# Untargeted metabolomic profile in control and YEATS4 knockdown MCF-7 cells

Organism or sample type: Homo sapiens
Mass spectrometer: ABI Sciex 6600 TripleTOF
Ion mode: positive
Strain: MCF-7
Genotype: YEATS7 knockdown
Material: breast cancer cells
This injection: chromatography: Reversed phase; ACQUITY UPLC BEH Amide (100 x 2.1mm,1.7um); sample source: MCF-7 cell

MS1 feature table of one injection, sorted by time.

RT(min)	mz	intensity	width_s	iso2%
2.75	102.935	1.9e3	37	-
2.75	676.039	1.9e3	4	-
2.75	705.556	1.9e3	4	-
2.75	361.287	1.8e3	3	-
2.75	534.379	1.3e3	8	-
2.76	452.331	6.9e3	4	-
2.76	542.346	3.4e3	4	-
2.76	578.445	2.5e3	4	-
2.76	494.082	1.5e3	6	-
2.76	454.345	1.4e3	4	-
2.76	731.573	1.3e3	12	-
2.77	555.413	2.6e3	3	-
2.77	576.423	1.7e3	4	-
2.77	579.446	1.5e3	5	-
2.77	175.091	1.4e3	6	-
2.77	602.369	1.4e3	11	-
2.77	580.323	1.4e3	4	-
2.77	340.304	1.3e3	11	-
2.78	504.365	2.6e3	3	-
2.78	438.316	2.3e3	4	-
2.78	601.359	2.0e3	4	-
2.79	204.130	1.0e4	3	-
2.79	186.118	3.3e3	3	-
2.79	345.233	2.1e3	6	-
2.79	86.098	1.8e3	3	-
2.79	442.372	1.8e3	5	-
2.79	120.084	1.6e3	3	-
2.81	210.156	2.7e3	3	-
2.81	226.091	1.8e3	4	-
2.81	228.167	1.4e3	3	-
2.81	182.161	1.4e3	3	-
2.82	568.363	6.2e3	3	-
2.82	87.046	6.1e3	3	-
2.82	649.546	3.4e3	3	-
2.82	556.361	2.8e3	5	29
2.83	303.186	1.2e4	3	-
2.83	574.341	1.2e4	3	-
2.83	478.349	6.2e3	3	-
2.83	354.157	5.8e3	3	-
2.83	625.543	5.2e3	8	-
2.83	518.342	4.8e3	4	-
2.83	414.310	4.1e3	3	-
2.83	231.121	4.1e3	3	-
2.83	651.562	3.6e3	3	-
2.83	184.080	3.5e3	9	-
2.83	627.559	3.5e3	3	-
2.83	494.841	3.1e3	3	-
2.83	704.391	3.1e3	3	-
2.83	570.374	3.0e3	3	-
2.83	650.548	2.8e3	3	-
2.83	528.326	2.3e3	5	-
2.84	623.527	6.4e3	3	-
2.84	454.312	4.8e3	3	-
2.84	537.396	4.0e3	3	-
2.84	74.933	2.8e3	13	-
2.84	662.094	2.8e3	4	-
2.84	446.070	1.9e3	5	-
2.84	900.603	1.7e3	3	-
2.84	1192.146	1.6e3	3	-
2.84	902.612	1.5e3	7	-
2.84	1196.143	1.5e3	4	-
2.84	653.578	1.4e3	3	-
2.84	313.287	1.4e3	5	-
2.85	245.195	4.2e3	5	-
2.85	599.528	2.7e3	3	-
2.85	500.298	2.1e3	8	-
2.86	376.205	1.3e4	3	-
2.86	287.153	6.9e3	3	-
2.86	203.146	5.6e3	3	-
2.86	166.078	5.4e3	5	-
2.86	715.090	4.8e3	7	-
2.86	339.303	4.1e3	6	-
2.86	311.270	2.0e3	4	-
2.86	416.357	1.6e3	7	-
2.86	552.081	1.3e3	6	-
2.87	194.088	3.9e3	3	-
2.87	393.302	3.4e3	3	-
2.87	704.550	3.0e3	11	-
2.87	626.356	2.5e3	3	-
2.87	274.284	2.5e3	3	-
2.87	506.343	2.0e3	8	-
2.87	520.771	1.6e3	4	-
2.87	91.057	1.4e3	4	-
2.88	484.350	3.9e3	8	-
2.88	464.332	2.1e3	8	-
2.88	512.382	1.9e3	10	-
2.89	144.085	9.4e3	3	-
2.89	263.152	1.7e3	4	-
2.90	574.339	9.7e3	3	13
2.90	174.082	5.4e3	3	-
2.90	609.083	2.3e3	8	-
2.90	554.309	1.9e3	3	-
2.90	204.075	1.7e3	3	-
2.90	601.342	1.7e3	3	-
2.90	220.116	1.4e3	15	-
2.91	623.528	5.5e3	3	-
2.91	576.532	3.2e3	3	-
2.91	577.541	3.2e3	3	11
2.91	546.306	2.9e3	6	-
2.91	224.074	2.5e3	22	-
